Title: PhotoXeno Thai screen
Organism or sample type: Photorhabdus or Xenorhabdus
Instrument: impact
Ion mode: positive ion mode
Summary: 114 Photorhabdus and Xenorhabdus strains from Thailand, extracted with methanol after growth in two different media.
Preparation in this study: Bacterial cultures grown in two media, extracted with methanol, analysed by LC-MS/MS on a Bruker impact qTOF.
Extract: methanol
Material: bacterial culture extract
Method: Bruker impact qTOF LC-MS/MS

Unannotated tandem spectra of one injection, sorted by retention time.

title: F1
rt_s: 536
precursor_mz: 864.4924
mz: [157.133,169.133,185.091,185.128,272.161,796.711,796.963,818.464,818.710,864.494]
h: [412,133,117,999,505,137,169,169,166,705]

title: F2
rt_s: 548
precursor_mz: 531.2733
mz: [119.084,122.080,128.069,133.064,135.080,170.080,199.051,358.144,437.193,438.194]
h: [999,614,130,192,146,123,219,201,389,220]

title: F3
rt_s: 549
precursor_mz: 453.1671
mz: [100.073,131.002,135.079,151.007,225.125,239.113,263.104,310.196,349.135,453.166]
h: [305,293,263,275,275,239,281,245,245,999]

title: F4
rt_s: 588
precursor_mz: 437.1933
mz: [95.085,109.100,268.263,299.258,300.261,303.120,437.193]
h: [98,46,46,999,170,99,717]

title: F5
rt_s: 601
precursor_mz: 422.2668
mz: [149.023,150.026,191.091,211.142,227.165,232.130,268.255,269.102,285.244,310.200]
h: [999,392,209,215,209,222,215,287,242,222]

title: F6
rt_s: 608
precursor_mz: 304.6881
mz: [95.084,105.069,109.101,155.013,189.036,251.079,256.186,266.103,281.130,285.139]
h: [102,179,100,109,96,209,113,369,999,104]

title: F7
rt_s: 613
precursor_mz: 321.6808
mz: [197.102,239.140,273.170,282.177,291.180,295.681,296.182,304.685,312.677,313.692]
h: [567,467,881,471,528,999,523,846,449,646]

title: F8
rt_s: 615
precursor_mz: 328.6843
mz: [120.080,205.092,239.139,247.129,276.150,303.671,312.676,314.686,321.680,322.181]
h: [156,267,196,160,146,282,426,151,999,225]

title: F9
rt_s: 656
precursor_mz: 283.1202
mz: [121.013,137.007,180.081,181.087,191.085,192.093,202.078,203.085,220.088,221.092]
h: [227,160,999,185,176,480,137,153,502,107]

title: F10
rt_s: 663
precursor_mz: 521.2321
mz: [211.113,239.106,267.102,373.107,387.123,388.129,389.133,415.155,430.177,431.180]
h: [124,204,111,98,84,343,84,119,999,324]

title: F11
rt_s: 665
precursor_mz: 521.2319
mz: [105.032,211.111,239.106,267.102,388.130,389.136,415.155,430.177,431.181,521.232]
h: [85,92,139,89,299,89,94,999,263,85]

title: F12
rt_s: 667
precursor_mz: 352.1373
mz: [213.038,268.042,294.062,310.088,322.090,323.095,336.107,337.113,338.116,352.136]
h: [35,75,61,65,91,44,74,217,57,999]

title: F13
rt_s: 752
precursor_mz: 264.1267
mz: [126.979,140.901,143.996,156.890,174.901,183.090,184.117,227.109,238.880,261.144]
h: [231,215,215,429,237,999,198,192,192,260]

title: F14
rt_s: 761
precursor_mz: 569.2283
mz: [108.944,133.084,158.965,175.035,184.887,207.029,345.124,431.051,516.334,569.231]
h: [25,20,24,27,16,17,20,17,19,999]

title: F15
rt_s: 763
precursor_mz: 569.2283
mz: [133.087,149.130,158.964,175.033,243.049,357.147,371.822,384.022,397.083,569.230]
h: [76,18,26,43,32,26,18,18,20,999]

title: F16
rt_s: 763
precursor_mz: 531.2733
mz: [119.085,120.088,133.064,135.079,263.129]
h: [999,109,139,49,54]

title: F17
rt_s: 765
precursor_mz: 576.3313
mz: [119.084,120.088,133.064,135.080,263.128,531.273]
h: [999,77,145,57,148,64]

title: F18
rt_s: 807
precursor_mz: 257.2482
mz: [95.084,97.062,97.100,103.073,156.078,166.065,167.074,181.075,182.085,183.090]
h: [188,106,77,186,103,79,999,88,71,90]

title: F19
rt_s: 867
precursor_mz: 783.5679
mz: [393.297,394.301,413.266,414.269]
h: [999,218,553,137]

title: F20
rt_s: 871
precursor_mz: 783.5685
mz: [301.141,393.297,394.301,413.265,414.269]
h: [58,999,239,597,139]
